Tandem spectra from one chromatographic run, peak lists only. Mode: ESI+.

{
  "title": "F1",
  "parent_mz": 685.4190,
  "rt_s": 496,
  "peak_list": [[119.0901, 61.6], [122.9590, 72.6], [139.1120, 65.7], [233.1745, 63.0], [288.0355, 79.5], [303.8774, 63.0], [337.1242, 63.0], [339.1212, 65.7], [503.0053, 65.7], [534.5403, 63.0], [583.0273, 71.2], [638.9710, 63.0], [663.4156, 75.4], [682.4415, 80.8], [682.6192, 75.4], [683.1228, 90.4], [683.4714, 95.9], [683.5458, 100.0]]
}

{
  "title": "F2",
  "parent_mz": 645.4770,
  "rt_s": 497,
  "peak_list": [[160.0914, 13.2], [234.1846, 13.2], [252.1775, 13.5], [312.3297, 12.9], [417.2490, 12.9], [437.3710, 13.5], [444.3164, 14.9], [462.2446, 17.2], [477.1216, 12.6], [484.3132, 15.2], [587.4572, 12.0], [603.4186, 18.9], [608.4233, 12.6], [613.3832, 13.5], [636.5131, 12.3], [641.9389, 12.0], [642.4446, 17.8], [645.4819, 100.0]]
}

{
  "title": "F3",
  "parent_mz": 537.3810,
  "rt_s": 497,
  "peak_list": [[129.9823, 55.0], [147.0669, 62.5], [149.0419, 56.3], [191.1677, 55.0], [213.1686, 58.8], [230.9913, 57.5], [239.1541, 57.5], [255.1700, 61.3], [276.2149, 56.3], [281.0490, 97.5], [300.0590, 57.5], [301.0908, 62.5], [346.9685, 62.5], [356.3742, 57.5], [494.3295, 56.3], [495.3538, 72.5], [535.3610, 63.8], [535.4246, 100.0]]
}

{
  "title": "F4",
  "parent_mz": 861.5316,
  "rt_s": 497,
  "peak_list": [[107.0455, 87.4], [149.0641, 56.3], [163.1140, 100.0], [173.1114, 59.2], [199.1284, 48.5], [205.1294, 59.2], [415.1814, 68.9], [416.1709, 88.3], [471.2336, 56.3], [472.2337, 67.0], [472.2481, 80.6], [505.3427, 62.2], [678.8066, 49.5], [686.4431, 50.5], [821.5439, 50.5], [824.5588, 50.5], [858.2170, 60.2], [858.5596, 53.4]]
}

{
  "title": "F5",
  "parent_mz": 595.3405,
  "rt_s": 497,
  "peak_list": [[115.0965, 75.3], [122.0954, 93.5], [124.1049, 63.6], [135.1243, 79.3], [154.1266, 70.1], [157.1086, 67.6], [177.0936, 75.3], [219.0673, 57.2], [284.1707, 58.4], [351.1557, 67.6], [370.1631, 68.8], [385.1155, 58.4], [467.2907, 63.6], [497.2796, 58.4], [570.7130, 61.0], [577.3414, 61.0], [592.4704, 61.0], [593.3926, 100.0]]
}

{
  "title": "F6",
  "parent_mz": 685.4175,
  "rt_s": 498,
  "peak_list": [[115.0715, 60.3], [125.0958, 60.3], [157.0861, 65.8], [157.1185, 60.3], [277.2247, 69.9], [281.0489, 64.4], [315.1840, 60.3], [407.2311, 65.8], [417.3181, 74.0], [435.2091, 63.0], [437.0339, 64.4], [508.8207, 68.5], [628.8035, 61.7], [655.5698, 64.4], [682.7556, 89.1], [682.8003, 58.9], [683.3361, 100.0], [683.4348, 85.0]]
}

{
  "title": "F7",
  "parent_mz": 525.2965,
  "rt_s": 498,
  "peak_list": [[91.0586, 94.0], [125.0580, 67.2], [133.1006, 83.6], [185.8934, 71.7], [190.1234, 79.1], [229.8402, 71.7], [288.9111, 70.1], [311.1967, 68.7], [385.2210, 86.6], [387.2628, 74.6], [414.3188, 71.7], [470.1433, 76.1], [483.3851, 85.1], [491.2759, 73.1], [522.6290, 73.1], [523.3346, 100.0], [523.3986, 73.1], [523.4647, 68.7]]
}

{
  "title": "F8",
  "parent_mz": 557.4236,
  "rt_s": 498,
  "peak_list": [[47.0281, 44.0], [121.1055, 100.0], [173.1324, 44.0], [179.1790, 44.0], [203.1672, 53.0], [233.0954, 45.0], [317.1447, 52.0], [324.2949, 56.0], [325.8739, 60.0], [333.2957, 44.0], [345.1579, 50.0], [363.1772, 52.0], [445.0089, 54.0], [468.3971, 47.0], [512.8920, 51.0], [553.8455, 46.0], [554.3422, 53.0], [555.4600, 70.0]]
}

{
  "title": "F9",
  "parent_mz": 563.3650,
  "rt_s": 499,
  "peak_list": [[108.0755, 12.1], [114.0936, 14.0], [115.0736, 11.8], [137.1331, 12.9], [178.9872, 12.1], [189.1641, 13.2], [203.1360, 12.4], [251.0488, 36.3], [279.0804, 13.7], [311.3337, 11.6], [361.1431, 12.4], [402.2459, 13.2], [414.8213, 12.4], [509.4809, 11.8], [525.2997, 14.7], [560.5151, 16.8], [561.3936, 24.0], [563.3725, 100.0]]
}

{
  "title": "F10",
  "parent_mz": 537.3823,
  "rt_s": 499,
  "peak_list": [[77.0053, 43.4], [129.9884, 47.8], [147.0693, 42.5], [207.0335, 41.6], [225.0422, 100.0], [267.0095, 64.6], [282.2772, 77.0], [285.8171, 42.5], [299.0620, 93.8], [319.7961, 74.4], [326.9576, 40.7], [346.3607, 41.6], [355.0662, 41.6], [381.8221, 38.9], [395.9080, 46.9], [398.9991, 41.6], [495.3649, 53.1], [497.3876, 60.2]]
}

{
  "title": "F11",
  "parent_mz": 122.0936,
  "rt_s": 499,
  "peak_list": [[69.9539, 35.7], [92.0450, 22.6], [105.9772, 19.6], [106.0658, 69.6], [107.0720, 100.0], [108.0671, 30.3], [108.1106, 29.2], [109.1062, 5.4], [119.0443, 18.5], [120.0803, 32.7], [122.0941, 63.1]]
}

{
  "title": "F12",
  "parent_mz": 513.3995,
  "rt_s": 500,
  "peak_list": [[133.1027, 86.1], [143.0099, 75.4], [184.8904, 84.6], [186.9258, 72.3], [187.2143, 72.3], [193.8628, 70.8], [294.1339, 70.8], [312.1978, 70.8], [339.6845, 80.0], [348.2632, 72.3], [418.3103, 76.9], [439.4124, 72.3], [442.3881, 70.8], [506.3582, 76.9], [507.8283, 80.0], [510.7885, 98.4], [511.3916, 83.0], [511.8123, 100.0]]
}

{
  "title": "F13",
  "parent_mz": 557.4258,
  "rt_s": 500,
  "peak_list": [[107.0495, 13.8], [137.1336, 13.5], [158.0954, 15.5], [194.8451, 13.2], [208.1075, 13.5], [245.2198, 14.1], [320.0931, 17.2], [332.3330, 16.4], [333.2880, 13.5], [338.3396, 12.4], [423.3979, 12.4], [445.2688, 12.6], [476.7993, 13.5], [554.5287, 15.5], [555.4540, 26.4], [555.5242, 12.6], [555.8561, 15.2], [557.4324, 100.0]]
}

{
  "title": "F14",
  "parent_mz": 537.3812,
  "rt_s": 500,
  "peak_list": [[103.0775, 52.4], [109.1000, 73.8], [147.0694, 100.0], [222.1000, 49.5], [223.0651, 59.2], [228.2585, 57.3], [243.8957, 61.1], [255.1347, 95.2], [281.0494, 56.3], [281.3052, 53.4], [282.0421, 75.7], [285.0506, 50.5], [299.0569, 63.1], [330.0872, 61.1], [334.8268, 49.5], [356.0582, 55.3], [535.3235, 61.1], [535.4801, 53.4]]
}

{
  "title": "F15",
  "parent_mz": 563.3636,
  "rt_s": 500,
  "peak_list": [[114.0934, 36.6], [151.1510, 47.3], [162.9953, 36.6], [197.1020, 52.7], [198.1148, 44.6], [261.2656, 40.2], [282.3017, 37.5], [310.3332, 37.5], [363.1729, 37.5], [372.2680, 41.9], [379.3288, 36.6], [457.8597, 38.4], [485.3820, 44.6], [532.4479, 40.2], [556.3537, 43.7], [559.3829, 46.4], [560.5327, 38.4], [561.3824, 100.0]]
}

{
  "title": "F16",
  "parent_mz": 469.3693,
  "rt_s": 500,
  "peak_list": [[119.0856, 73.8], [132.9168, 78.5], [135.0039, 80.0], [138.1393, 83.1], [173.1348, 69.2], [212.9040, 70.8], [218.0901, 67.7], [227.1802, 69.2], [232.9432, 73.8], [233.1772, 73.8], [254.0169, 72.3], [279.0999, 67.7], [280.0551, 73.8], [298.1413, 72.3], [453.4370, 72.3], [467.3148, 69.2], [467.3934, 100.0], [467.8324, 95.4]]
}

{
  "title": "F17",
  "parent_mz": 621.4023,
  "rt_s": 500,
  "peak_list": [[111.1154, 54.6], [132.9466, 50.0], [136.1116, 62.8], [164.1128, 48.8], [267.1049, 63.9], [269.0700, 54.6], [284.2911, 61.6], [310.3122, 47.7], [415.4778, 52.3], [445.2436, 62.8], [455.2018, 61.6], [511.2609, 47.7], [545.3712, 74.4], [573.3114, 50.0], [579.3287, 80.2], [610.2847, 62.8], [619.3886, 100.0], [619.4454, 72.1]]
}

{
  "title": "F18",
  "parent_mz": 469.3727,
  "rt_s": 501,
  "peak_list": [[95.0850, 92.6], [107.9639, 77.9], [143.0815, 70.6], [165.0117, 79.4], [171.1026, 100.0], [207.8092, 64.7], [216.1372, 69.1], [230.1058, 69.1], [260.1059, 61.7], [279.1701, 72.0], [294.0900, 94.1], [297.2248, 64.7], [299.2735, 67.7], [305.2147, 67.7], [399.9619, 66.2], [431.7035, 61.7], [467.3123, 69.1], [467.3854, 70.6]]
}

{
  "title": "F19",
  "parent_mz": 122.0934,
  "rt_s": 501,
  "peak_list": [[95.0637, 27.9], [103.9545, 30.3], [105.0491, 28.5], [105.9507, 22.4], [106.0660, 100.0], [107.0728, 84.2], [108.0362, 19.4], [108.0767, 27.3], [120.0793, 26.7], [122.0964, 43.0]]
}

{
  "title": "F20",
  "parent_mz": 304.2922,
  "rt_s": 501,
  "peak_list": [[91.0526, 23.0], [120.0891, 26.1], [142.9791, 29.8], [168.9571, 20.5], [176.1497, 20.5], [212.2343, 100.0], [213.2413, 28.6], [214.0850, 33.5], [216.9631, 20.5], [220.1173, 27.3], [234.1511, 22.4], [244.1696, 24.8], [246.1842, 21.1], [258.0683, 26.1], [258.1291, 24.8], [260.2407, 29.2], [302.2177, 23.6], [302.2454, 23.6]]
}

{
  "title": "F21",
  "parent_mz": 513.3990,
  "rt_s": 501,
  "peak_list": [[125.1582, 60.0], [140.8712, 71.3], [147.1166, 76.3], [183.1168, 70.0], [186.1323, 61.3], [195.0565, 62.5], [208.1278, 62.5], [209.1945, 61.3], [210.1254, 61.3], [227.9491, 80.0], [251.1292, 75.0], [282.1645, 65.0], [283.2320, 60.0], [306.1996, 61.3], [318.7915, 100.0], [341.6908, 61.3], [470.4110, 58.8], [474.3736, 68.8]]
}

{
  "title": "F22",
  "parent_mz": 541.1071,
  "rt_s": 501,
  "peak_list": [[55.9982, 64.5], [149.0474, 60.2], [188.0134, 57.0], [197.0492, 49.5], [209.0765, 48.4], [268.0070, 54.8], [282.2819, 48.4], [283.0409, 51.6], [285.0014, 50.5], [285.2690, 52.7], [302.0576, 52.7], [314.9226, 48.4], [323.1847, 53.7], [328.9604, 95.6], [383.4651, 53.7], [495.3213, 53.7], [539.2100, 100.0], [539.4097, 59.1]]
}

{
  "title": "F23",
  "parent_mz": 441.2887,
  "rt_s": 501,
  "peak_list": [[122.9723, 56.3], [123.1180, 63.4], [133.1075, 76.1], [134.1105, 56.3], [155.0646, 57.8], [158.0881, 56.3], [167.2153, 84.5], [168.0941, 64.8], [189.0108, 69.0], [200.1486, 62.0], [211.1740, 60.6], [215.1790, 73.3], [296.2374, 64.8], [299.8246, 73.3], [326.2405, 66.2], [327.3055, 63.4], [439.2420, 73.3], [439.3476, 100.0]]
}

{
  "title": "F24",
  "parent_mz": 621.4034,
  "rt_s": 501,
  "peak_list": [[158.0906, 37.2], [158.9702, 38.8], [165.0910, 42.1], [213.1134, 39.7], [246.7266, 37.2], [247.1551, 42.1], [276.1223, 38.8], [284.8556, 43.8], [309.1321, 38.0], [322.6697, 37.2], [352.7912, 42.1], [357.1487, 37.2], [358.3835, 38.0], [403.1926, 38.8], [439.1877, 37.2], [533.3353, 40.5], [619.3921, 74.4], [619.4478, 100.0]]
}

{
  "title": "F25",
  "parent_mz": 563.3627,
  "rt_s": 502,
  "peak_list": [[109.0981, 12.9], [111.1156, 13.8], [118.1255, 13.5], [139.0885, 15.7], [191.1787, 15.1], [197.1246, 13.2], [257.2153, 15.7], [310.3336, 13.2], [337.0942, 13.2], [369.1414, 14.5], [436.3601, 14.5], [437.7874, 13.8], [492.3622, 13.2], [560.8516, 16.6], [561.3669, 34.2], [561.3951, 26.8], [561.4586, 21.5], [563.3708, 100.0]]
}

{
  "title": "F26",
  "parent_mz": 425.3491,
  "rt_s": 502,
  "peak_list": [[130.1574, 26.0], [137.1287, 22.0], [199.1143, 23.0], [227.1839, 29.9], [243.2255, 30.9], [305.9598, 22.0], [335.1848, 22.0], [339.8543, 23.0], [343.9357, 23.0], [357.1569, 27.0], [371.6665, 22.0], [377.2512, 23.5], [391.2413, 23.0], [393.2733, 35.8], [394.2788, 22.6], [407.2950, 25.5], [423.2214, 28.9], [423.3267, 100.0]]
}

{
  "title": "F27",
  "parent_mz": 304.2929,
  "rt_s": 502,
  "peak_list": [[63.0342, 28.9], [91.0558, 88.9], [92.0529, 35.5], [144.9879, 30.4], [147.1071, 49.6], [150.0914, 30.4], [162.0975, 41.5], [163.8049, 42.2], [175.0946, 31.1], [185.8747, 38.5], [204.1674, 41.5], [212.2389, 100.0], [213.2388, 31.9], [230.1183, 33.3], [261.1474, 35.5], [271.1742, 32.6], [301.1293, 31.1], [302.2793, 31.1]]
}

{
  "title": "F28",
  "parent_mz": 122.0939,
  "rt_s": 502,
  "peak_list": [[78.0799, 20.1], [78.9723, 16.0], [105.0554, 25.4], [106.0655, 82.2], [107.0718, 100.0], [120.0719, 14.8], [122.0949, 43.2]]
}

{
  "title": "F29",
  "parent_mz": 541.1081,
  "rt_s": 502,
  "peak_list": [[111.0843, 53.1], [111.1200, 47.9], [125.1317, 54.2], [149.0443, 46.9], [165.0887, 45.8], [265.1575, 45.8], [271.2365, 49.0], [282.2787, 87.5], [283.0435, 70.8], [284.0431, 49.0], [292.8017, 53.1], [299.0591, 54.2], [302.0626, 46.9], [378.3344, 47.9], [417.0343, 51.0], [464.2589, 45.8], [521.4749, 47.9], [539.4285, 100.0]]
}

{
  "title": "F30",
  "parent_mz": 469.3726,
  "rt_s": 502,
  "peak_list": [[145.1006, 96.2], [151.1442, 100.0], [177.1549, 90.6], [184.8829, 88.7], [190.0963, 73.6], [197.9782, 81.1], [238.1737, 75.5], [302.2148, 71.7], [352.3061, 67.9], [368.3442, 83.0], [384.1989, 69.8], [420.2883, 69.8], [431.0800, 84.9], [437.3551, 94.4], [449.2100, 71.7], [466.3161, 71.7], [466.5407, 71.7], [467.3802, 66.0]]
}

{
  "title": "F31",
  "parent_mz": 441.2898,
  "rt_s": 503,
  "peak_list": [[91.0208, 47.2], [122.1022, 47.2], [191.0883, 48.3], [199.9632, 51.7], [210.1315, 56.1], [211.1451, 51.7], [269.2145, 46.1], [283.2661, 51.7], [305.9459, 51.7], [315.2589, 51.7], [335.2686, 54.9], [343.1205, 56.1], [343.2495, 51.7], [381.3057, 54.9], [395.2833, 48.3], [422.3002, 61.5], [438.3285, 100.0], [438.3600, 49.4]]
}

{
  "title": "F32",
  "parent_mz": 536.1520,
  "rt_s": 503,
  "peak_list": [[99.0878, 23.7], [147.0639, 55.6], [221.0805, 26.3], [281.0532, 50.0], [282.0511, 59.3], [282.2745, 23.3], [283.0296, 24.8], [283.2861, 25.6], [285.0107, 19.6], [299.0611, 100.0], [326.9694, 21.5], [344.9732, 28.1], [344.9868, 24.4], [345.9726, 26.7], [415.0348, 24.1], [481.3839, 21.9], [516.2430, 19.6], [521.4795, 20.7]]
}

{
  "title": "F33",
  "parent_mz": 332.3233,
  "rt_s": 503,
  "peak_list": [[56.0192, 30.2], [91.0544, 67.0], [95.0852, 38.7], [128.9499, 47.2], [176.0757, 34.0], [177.1337, 34.9], [197.9698, 30.2], [202.0570, 28.3], [210.1257, 31.1], [236.1171, 33.0], [240.2656, 100.0], [241.2769, 28.3], [244.2043, 44.3], [261.1088, 31.1], [300.1251, 54.7], [317.2020, 29.2], [330.2329, 31.1], [330.2760, 36.8]]
}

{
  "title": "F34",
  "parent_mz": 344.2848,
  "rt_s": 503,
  "peak_list": [[105.0371, 44.5], [128.9024, 46.3], [156.9866, 45.4], [173.0332, 42.6], [230.1610, 49.1], [231.1793, 39.8], [232.0578, 43.5], [233.8410, 38.9], [243.1572, 51.9], [244.1670, 64.8], [261.1346, 42.6], [273.1082, 42.6], [312.1742, 38.0], [314.2556, 39.8], [315.1882, 39.8], [327.1873, 38.9], [328.2648, 100.0], [329.2749, 38.9]]
}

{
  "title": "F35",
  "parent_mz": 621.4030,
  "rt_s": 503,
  "peak_list": [[108.0799, 32.0], [111.0466, 34.7], [121.1145, 34.0], [122.0934, 62.6], [141.1645, 31.3], [173.0149, 32.0], [340.3445, 51.3], [352.8068, 32.6], [369.1459, 32.0], [403.1981, 34.0], [415.2397, 33.3], [435.2515, 35.3], [441.3059, 54.0], [513.3573, 34.0], [581.4271, 36.0], [604.3956, 35.3], [619.4105, 100.0], [619.7117, 31.3]]
}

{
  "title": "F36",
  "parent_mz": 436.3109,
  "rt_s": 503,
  "peak_list": [[324.1947, 10.6], [325.1970, 5.1], [337.2044, 9.3], [350.2086, 3.3], [351.2172, 27.2], [352.2210, 3.2], [364.2242, 19.0], [365.2274, 15.7], [366.2353, 5.9], [379.2484, 5.3], [380.2578, 100.0], [381.2593, 22.8], [404.2565, 4.7], [406.2726, 31.4], [407.2735, 8.8], [420.2870, 49.4], [421.2943, 24.0], [422.2956, 11.2]]
}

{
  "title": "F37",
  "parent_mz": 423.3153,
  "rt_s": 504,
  "peak_list": [[178.1203, 10.0], [220.1766, 10.9], [225.1274, 10.0], [230.9129, 10.4], [339.1719, 10.6], [350.2182, 13.9], [352.2321, 10.7], [365.2510, 21.7], [375.2818, 13.7], [377.2473, 20.7], [385.3933, 10.7], [391.2670, 33.7], [392.2653, 17.8], [393.2746, 34.1], [394.2894, 10.9], [407.2933, 100.0], [408.2962, 42.9], [409.2971, 10.9]]
}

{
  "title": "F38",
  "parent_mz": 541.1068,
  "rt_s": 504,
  "peak_list": [[95.0832, 36.2], [101.0588, 28.8], [145.0957, 31.3], [151.1489, 33.1], [166.1619, 31.3], [177.0673, 29.4], [184.8963, 31.3], [185.1020, 33.1], [203.1759, 29.4], [255.2720, 36.2], [292.2227, 30.6], [312.1176, 31.9], [359.1642, 31.3], [396.9467, 33.1], [450.4042, 30.6], [539.3535, 29.4], [539.4273, 100.0], [539.4955, 30.0]]
}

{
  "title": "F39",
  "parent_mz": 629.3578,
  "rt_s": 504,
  "peak_list": [[108.0550, 51.1], [184.8893, 56.8], [197.1388, 52.3], [265.1897, 88.6], [281.0592, 50.0], [301.0531, 51.1], [342.3169, 51.1], [352.9150, 47.7], [356.2656, 47.7], [359.1982, 60.2], [403.3249, 47.7], [453.3824, 48.9], [505.3074, 50.0], [625.8828, 51.1], [626.3989, 81.8], [626.5434, 46.6], [627.4116, 100.0], [627.5573, 77.3]]
}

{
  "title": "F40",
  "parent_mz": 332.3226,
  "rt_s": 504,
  "peak_list": [[95.0851, 40.3], [107.0703, 31.8], [171.1088, 31.8], [178.0938, 39.5], [182.0896, 27.9], [190.0879, 26.4], [218.1141, 31.8], [225.1125, 22.5], [240.1835, 27.9], [240.2637, 100.0], [241.2644, 34.1], [259.2177, 29.5], [261.1440, 21.7], [273.1375, 33.3], [289.1720, 33.3], [316.2595, 23.3], [330.2268, 32.6], [330.2877, 47.3]]
}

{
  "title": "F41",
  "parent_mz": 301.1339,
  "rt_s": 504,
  "peak_list": [[78.0640, 43.2], [91.0530, 47.4], [146.0996, 43.2], [170.1417, 38.9], [184.1085, 46.3], [185.1209, 37.9], [194.0795, 37.9], [196.1117, 41.1], [199.1335, 43.2], [200.1037, 57.9], [212.1487, 38.9], [212.2359, 100.0], [228.1027, 52.6], [229.1439, 41.1], [230.2148, 43.2], [244.2196, 45.3], [265.1800, 41.1], [272.0104, 42.1]]
}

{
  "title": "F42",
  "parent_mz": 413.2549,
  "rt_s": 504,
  "peak_list": [[107.0847, 68.4], [145.1005, 51.3], [149.1272, 54.0], [174.1423, 60.5], [180.1102, 51.3], [196.8343, 48.7], [230.1574, 56.6], [246.1956, 52.6], [250.9119, 46.1], [324.3884, 52.6], [343.3119, 55.3], [380.8586, 54.0], [382.2582, 54.0], [398.3437, 100.0], [399.3602, 52.6], [410.2415, 48.7], [411.3040, 72.4], [411.3751, 50.0]]
}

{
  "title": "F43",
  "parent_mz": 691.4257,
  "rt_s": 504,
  "peak_list": [[124.0851, 47.1], [136.1099, 51.9], [140.1164, 53.8], [145.1005, 52.9], [233.0744, 46.2], [241.1689, 49.0], [245.1443, 47.1], [260.9285, 51.9], [271.1478, 45.2], [305.1773, 45.2], [313.2016, 65.4], [317.3152, 46.2], [605.4427, 49.0], [671.3554, 59.6], [688.4283, 82.7], [689.4629, 51.9], [689.4837, 58.6], [689.5178, 100.0]]
}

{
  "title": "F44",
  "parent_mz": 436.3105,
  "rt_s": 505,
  "peak_list": [[324.1977, 10.8], [337.2025, 8.6], [350.2100, 12.8], [351.2184, 25.0], [352.2236, 6.1], [364.1719, 6.2], [364.2283, 38.0], [365.2265, 7.3], [378.2411, 17.3], [380.2587, 100.0], [381.2621, 45.1], [383.2012, 7.3], [406.2721, 38.0], [407.2766, 15.9], [420.2898, 80.6], [421.2893, 31.1], [422.3003, 7.6], [423.2936, 5.9]]
}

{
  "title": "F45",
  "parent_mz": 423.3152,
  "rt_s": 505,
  "peak_list": [[127.0716, 11.6], [157.1037, 12.1], [206.9867, 12.8], [304.1102, 11.6], [323.2029, 18.8], [345.1619, 11.9], [350.2130, 12.5], [352.2272, 12.1], [365.2392, 11.9], [368.3849, 13.0], [376.2386, 12.1], [378.2527, 16.3], [391.2593, 30.2], [392.2556, 27.1], [394.2762, 14.5], [399.3534, 11.9], [407.2872, 100.0], [408.2940, 15.9]]
}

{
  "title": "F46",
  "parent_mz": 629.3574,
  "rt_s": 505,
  "peak_list": [[78.0499, 68.8], [164.1565, 73.8], [165.0553, 73.8], [205.2009, 77.0], [267.0143, 82.0], [283.0547, 73.8], [340.3568, 85.2], [356.1979, 75.4], [383.2978, 95.1], [403.2169, 83.6], [476.7916, 82.0], [527.4821, 96.7], [536.2355, 73.8], [571.0464, 82.0], [573.9133, 85.2], [591.1733, 70.5], [626.9089, 78.7], [627.3774, 100.0]]
}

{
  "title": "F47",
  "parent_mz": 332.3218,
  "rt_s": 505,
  "peak_list": [[91.0505, 32.0], [116.1094, 31.2], [142.0763, 33.6], [166.0874, 30.5], [198.1237, 35.2], [199.1391, 30.5], [201.0875, 28.9], [210.1198, 35.9], [220.1146, 29.7], [234.1117, 38.3], [236.1382, 28.9], [240.2748, 100.0], [259.1504, 29.7], [285.1649, 40.6], [301.1705, 40.6], [314.2486, 32.8], [314.2804, 32.0], [330.1205, 34.4]]
}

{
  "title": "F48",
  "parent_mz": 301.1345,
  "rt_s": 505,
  "peak_list": [[91.0568, 61.5], [124.0851, 51.7], [160.0789, 49.4], [166.9865, 58.3], [168.0720, 48.3], [169.0866, 60.4], [179.0672, 60.4], [184.1146, 54.9], [185.1154, 74.7], [199.1325, 59.3], [212.2381, 100.0], [230.8221, 52.7], [240.1989, 59.3], [244.2068, 49.4], [245.1038, 49.4], [252.1745, 64.8], [299.2159, 53.9], [299.2524, 50.5]]
}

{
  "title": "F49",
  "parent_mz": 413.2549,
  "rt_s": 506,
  "peak_list": [[85.0089, 58.2], [95.0890, 54.4], [143.0887, 51.9], [172.1074, 73.4], [186.0971, 56.9], [189.0156, 100.0], [190.0166, 58.2], [192.0964, 73.4], [196.1758, 56.9], [213.1572, 62.0], [230.1469, 67.0], [271.1248, 53.2], [299.1463, 58.2], [358.1803, 82.3], [384.3319, 60.7], [394.2903, 53.2], [398.3676, 54.4], [410.3741, 97.4]]
}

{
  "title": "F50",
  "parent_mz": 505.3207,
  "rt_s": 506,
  "peak_list": [[125.0448, 52.9], [147.1238, 53.8], [160.0764, 50.0], [167.9988, 45.2], [173.1089, 50.0], [185.1047, 49.0], [187.1467, 65.4], [277.0958, 49.0], [301.2050, 35.6], [323.3532, 49.0], [328.1525, 43.3], [466.3116, 41.3], [468.3760, 36.5], [472.5290, 41.3], [480.9337, 47.1], [489.3420, 49.0], [502.4017, 36.5], [503.4336, 100.0]]
}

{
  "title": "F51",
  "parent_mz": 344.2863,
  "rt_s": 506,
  "peak_list": [[174.0940, 4.4], [181.8909, 3.5], [217.1451, 3.5], [230.1536, 12.1], [243.8496, 3.4], [244.1685, 5.6], [245.1792, 6.4], [258.1825, 6.0], [286.2160, 3.5], [288.2399, 5.1], [301.2388, 3.5], [313.2399, 3.5], [314.2485, 20.4], [315.2494, 8.5], [328.2628, 100.0], [329.0003, 3.4], [329.2665, 44.8], [330.2692, 7.6]]
}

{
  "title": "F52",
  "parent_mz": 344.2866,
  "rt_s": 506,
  "peak_list": [[174.0895, 4.0], [202.1212, 4.2], [230.1534, 12.0], [231.1574, 8.3], [232.1701, 3.5], [244.1694, 9.0], [245.1747, 2.5], [246.1835, 2.6], [258.1844, 4.2], [259.1882, 2.6], [286.2211, 3.3], [298.2174, 2.6], [313.2350, 2.9], [314.2465, 17.2], [315.2498, 6.7], [328.2632, 100.0], [329.2676, 36.3], [330.2714, 10.4]]
}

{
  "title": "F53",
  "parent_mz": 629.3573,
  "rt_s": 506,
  "peak_list": [[105.0002, 68.4], [169.2030, 60.6], [185.8771, 65.8], [199.1137, 52.6], [233.7828, 61.8], [237.1669, 75.0], [284.1674, 67.1], [493.3300, 61.8], [513.4016, 67.1], [555.1674, 53.9], [565.5184, 60.6], [570.3614, 56.6], [589.4440, 57.9], [608.5414, 55.3], [625.6135, 57.9], [626.4016, 100.0], [626.9169, 67.1], [627.4125, 60.6]]
}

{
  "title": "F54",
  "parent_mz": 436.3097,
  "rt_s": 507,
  "peak_list": [[100.0774, 100.0], [148.0789, 56.5], [162.1404, 66.3], [179.0032, 42.4], [180.8373, 54.3], [184.8969, 51.1], [191.1788, 54.3], [246.1892, 48.9], [253.1963, 47.8], [257.8638, 43.5], [265.7019, 46.7], [321.1877, 47.8], [354.3333, 46.7], [379.2402, 46.7], [406.2799, 51.1], [419.2437, 47.8], [420.2787, 47.8], [421.2853, 67.4]]
}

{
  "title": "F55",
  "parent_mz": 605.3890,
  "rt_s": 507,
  "peak_list": [[151.0773, 17.9], [161.0600, 22.1], [167.0712, 16.4], [225.0781, 100.0], [251.0504, 23.3], [327.0789, 24.5], [428.1544, 16.1], [433.2487, 31.1], [439.2023, 34.0], [446.2612, 17.3], [493.2809, 26.9], [495.2670, 41.5], [496.2645, 16.7], [545.3781, 31.1], [551.3308, 20.6], [552.3338, 21.2], [585.7171, 17.9], [603.4070, 60.0]]
}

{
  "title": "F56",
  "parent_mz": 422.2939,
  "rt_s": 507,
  "peak_list": [[101.0788, 43.1], [154.0723, 40.4], [176.1071, 45.9], [284.9329, 45.9], [310.1738, 67.0], [353.1765, 41.3], [365.2406, 89.9], [365.2703, 53.2], [366.2443, 100.0], [379.2837, 64.2], [392.2503, 70.7], [393.2624, 41.3], [405.1173, 43.1], [406.8377, 40.4], [407.2846, 78.9], [408.2998, 43.1], [419.3195, 42.2], [420.2842, 66.1]]
}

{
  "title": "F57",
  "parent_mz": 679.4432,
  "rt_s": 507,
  "peak_list": [[104.0580, 81.1], [122.0976, 82.4], [184.0959, 70.3], [213.0292, 81.1], [214.9657, 71.6], [383.1407, 62.2], [385.1820, 67.6], [439.2074, 86.5], [449.2430, 62.2], [493.3437, 62.2], [495.2669, 100.0], [496.3186, 63.5], [501.3864, 68.9], [553.3493, 70.3], [677.4360, 74.3], [677.4766, 83.8], [677.5601, 71.6], [677.7701, 82.4]]
}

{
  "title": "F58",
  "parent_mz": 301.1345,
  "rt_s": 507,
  "peak_list": [[91.0609, 50.5], [121.1012, 43.0], [143.9709, 43.0], [151.1464, 40.9], [172.1073, 43.0], [184.1059, 53.8], [185.1235, 58.1], [193.0796, 41.9], [197.1247, 43.0], [198.1242, 100.0], [200.1430, 40.9], [202.1614, 41.9], [210.1209, 48.4], [212.2327, 53.8], [213.1338, 57.0], [216.1782, 39.8], [225.1500, 58.1], [245.0818, 45.2]]
}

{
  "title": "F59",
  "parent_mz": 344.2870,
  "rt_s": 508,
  "peak_list": [[174.0909, 4.7], [202.1208, 2.9], [216.1349, 1.6], [230.1508, 9.0], [231.1597, 4.1], [232.1681, 1.7], [244.1678, 3.4], [245.1750, 5.3], [246.1816, 2.3], [258.1846, 3.7], [259.1884, 2.3], [312.2332, 2.0], [313.2391, 4.4], [314.2465, 15.1], [315.2492, 5.1], [328.2624, 100.0], [329.2664, 53.3], [330.2740, 8.1]]
}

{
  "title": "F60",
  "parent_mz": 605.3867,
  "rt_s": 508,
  "peak_list": [[103.0816, 23.7], [107.9679, 36.2], [147.1196, 37.1], [179.0641, 31.7], [207.0653, 84.8], [225.0717, 88.4], [299.1510, 25.9], [327.0791, 42.8], [383.1386, 100.0], [384.1478, 54.9], [439.1946, 64.3], [449.2257, 47.3], [495.2571, 29.0], [495.2642, 79.9], [496.2602, 43.3], [545.3704, 48.7], [551.3371, 29.5], [603.4008, 45.5]]
}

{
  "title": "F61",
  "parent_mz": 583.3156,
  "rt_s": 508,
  "peak_list": [[95.0869, 82.4], [123.1223, 68.9], [134.1035, 56.7], [199.1107, 56.7], [223.1395, 59.5], [238.1516, 60.8], [242.8526, 59.5], [264.1919, 78.4], [267.7918, 56.7], [300.1278, 67.6], [310.8069, 67.6], [345.2502, 55.4], [525.4126, 55.4], [563.3758, 81.1], [563.5176, 62.2], [581.3719, 100.0], [581.4656, 60.8], [581.5056, 59.5]]
}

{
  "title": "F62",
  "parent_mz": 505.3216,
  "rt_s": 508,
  "peak_list": [[119.0835, 35.6], [123.0782, 43.4], [133.0982, 41.1], [143.0838, 30.2], [149.1307, 37.2], [193.0795, 31.0], [273.1305, 31.8], [310.2948, 37.2], [329.1659, 37.2], [331.2854, 31.8], [387.2509, 34.9], [444.2490, 31.8], [463.2891, 31.0], [465.3391, 31.8], [467.3335, 55.0], [487.4015, 32.6], [503.3251, 39.5], [503.4281, 100.0]]
}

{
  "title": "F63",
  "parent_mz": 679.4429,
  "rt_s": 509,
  "peak_list": [[101.0607, 42.3], [135.1219, 41.4], [140.9727, 37.9], [150.1324, 44.0], [161.1331, 37.9], [177.2074, 44.0], [187.1491, 37.9], [369.2750, 47.4], [384.2994, 40.5], [447.2915, 47.4], [449.2184, 67.3], [495.2583, 100.0], [537.4245, 44.0], [540.4556, 38.8], [551.3177, 66.4], [553.3376, 38.8], [607.3875, 50.8], [677.4543, 67.3]]
}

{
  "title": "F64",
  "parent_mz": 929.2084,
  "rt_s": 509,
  "peak_list": [[146.0416, 33.7], [207.0322, 29.7], [225.0403, 29.7], [255.1571, 31.4], [281.0597, 30.2], [286.0189, 29.1], [307.1125, 32.6], [355.0667, 100.0], [356.0713, 73.2], [357.0807, 39.5], [371.0941, 48.3], [372.0961, 30.8], [509.4267, 29.1], [636.4023, 28.5], [748.3074, 34.3], [926.6025, 53.5], [927.2746, 37.2], [929.2150, 78.5]]
}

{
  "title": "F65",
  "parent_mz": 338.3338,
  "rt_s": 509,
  "peak_list": [[91.0509, 45.2], [97.0651, 59.6], [97.1043, 59.6], [99.0796, 45.2], [109.1000, 42.3], [111.0806, 47.1], [113.0604, 48.1], [139.1072, 100.0], [149.1317, 43.3], [184.1065, 42.3], [184.8851, 44.2], [210.1194, 42.3], [223.2316, 44.2], [239.1601, 46.1], [253.1707, 51.0], [254.2771, 58.6], [256.2615, 77.9], [296.3378, 46.1]]
}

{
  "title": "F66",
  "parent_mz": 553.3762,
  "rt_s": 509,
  "peak_list": [[95.0811, 4.9], [190.1519, 6.3], [191.0025, 4.9], [223.0651, 4.7], [227.8167, 5.1], [255.1857, 4.7], [298.3546, 5.3], [333.2045, 5.3], [369.2126, 8.1], [375.9600, 4.8], [376.3917, 6.2], [533.9694, 4.9], [534.5030, 4.9], [550.6213, 5.9], [551.3632, 29.1], [551.4286, 7.0], [551.6315, 6.9], [553.3825, 100.0]]
}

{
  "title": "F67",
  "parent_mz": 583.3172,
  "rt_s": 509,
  "peak_list": [[109.1000, 37.4], [149.1280, 37.4], [163.1428, 44.3], [193.9682, 38.9], [203.0847, 37.4], [246.1171, 35.9], [297.2692, 48.1], [403.2321, 35.9], [473.3809, 43.5], [497.2823, 64.1], [498.2849, 38.9], [498.4131, 39.7], [532.4986, 46.6], [540.3214, 35.1], [549.6187, 37.4], [580.7175, 39.7], [581.3582, 100.0], [581.4864, 69.4]]
}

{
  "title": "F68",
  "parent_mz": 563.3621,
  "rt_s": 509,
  "peak_list": [[53.9455, 32.6], [147.1115, 42.2], [169.8844, 37.8], [179.1815, 35.6], [186.2380, 34.8], [243.0627, 33.3], [293.8815, 34.1], [308.1737, 32.6], [337.0997, 36.3], [382.2730, 36.3], [393.1537, 46.6], [446.2186, 41.5], [449.2233, 100.0], [450.2228, 75.5], [451.2256, 57.8], [518.5233, 35.6], [561.3403, 42.9], [561.3994, 83.7]]
}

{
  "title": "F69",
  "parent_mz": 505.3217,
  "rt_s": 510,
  "peak_list": [[94.8832, 43.6], [121.1010, 45.8], [125.1336, 58.5], [199.9738, 43.6], [227.1623, 58.5], [242.8432, 48.9], [263.1189, 54.3], [277.8578, 58.5], [322.2155, 51.1], [331.2020, 51.1], [349.2558, 45.8], [441.3674, 52.1], [457.3873, 48.9], [465.3124, 100.0], [467.3014, 62.8], [482.2957, 50.0], [503.3570, 56.4], [503.4305, 71.3]]
}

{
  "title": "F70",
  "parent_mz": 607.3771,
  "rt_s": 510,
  "peak_list": [[99.0439, 31.3], [119.0987, 28.5], [225.0781, 36.9], [327.0725, 44.1], [341.0065, 30.2], [384.1354, 38.5], [400.2680, 31.3], [418.9824, 29.1], [441.1977, 29.1], [441.2838, 49.2], [495.2651, 83.8], [497.2835, 49.2], [551.3202, 44.7], [561.3602, 27.9], [564.4202, 34.1], [604.4083, 42.5], [604.5505, 36.3], [605.4136, 100.0]]
}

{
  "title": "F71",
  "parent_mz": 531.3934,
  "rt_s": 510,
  "peak_list": [[117.9610, 30.9], [143.0163, 46.9], [144.0783, 30.9], [215.1841, 27.8], [219.2056, 29.0], [227.1683, 36.4], [235.0563, 29.6], [239.1970, 29.0], [251.0462, 73.4], [251.1037, 40.1], [271.1866, 31.5], [272.8016, 27.8], [307.1074, 46.3], [309.1318, 28.4], [363.1773, 49.4], [430.3147, 29.0], [529.3743, 79.6], [529.3860, 100.0]]
}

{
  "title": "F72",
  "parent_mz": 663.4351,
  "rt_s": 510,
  "peak_list": [[101.0566, 44.1], [122.0997, 45.8], [229.1043, 39.8], [262.1898, 50.0], [325.1590, 50.0], [327.0768, 100.0], [362.3683, 41.5], [363.1730, 40.7], [384.1478, 43.2], [438.2618, 47.5], [439.2066, 76.3], [452.2808, 41.5], [495.2687, 99.2], [496.2766, 87.3], [552.3178, 59.3], [595.5648, 40.7], [660.4399, 49.1], [663.4354, 64.4]]
}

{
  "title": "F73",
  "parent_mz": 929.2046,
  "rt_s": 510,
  "peak_list": [[91.0908, 40.8], [117.0936, 43.3], [223.0554, 51.7], [282.0440, 47.5], [285.0334, 57.5], [299.0609, 41.7], [341.0028, 45.0], [343.0170, 45.0], [355.0765, 45.0], [356.0646, 70.0], [357.0728, 67.5], [359.0353, 41.7], [360.0277, 54.2], [414.3630, 52.5], [446.1241, 40.8], [497.2612, 42.5], [699.9652, 45.0], [929.2170, 100.0]]
}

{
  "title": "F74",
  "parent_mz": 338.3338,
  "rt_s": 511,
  "peak_list": [[55.0151, 54.9], [97.1006, 53.9], [108.0839, 51.7], [111.0809, 86.8], [111.1166, 76.9], [115.8522, 49.4], [120.0805, 50.5], [121.1023, 100.0], [128.1069, 51.7], [143.8158, 50.5], [163.1456, 49.4], [165.1371, 58.3], [167.1450, 62.6], [168.0762, 50.5], [213.1397, 50.5], [254.2522, 57.1], [259.2336, 51.7], [272.1548, 52.7]]
}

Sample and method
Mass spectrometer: maXis
Extract: methanol
Run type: standard
Dose: 10 µM
Title: NIH Pharmacologically Active Library
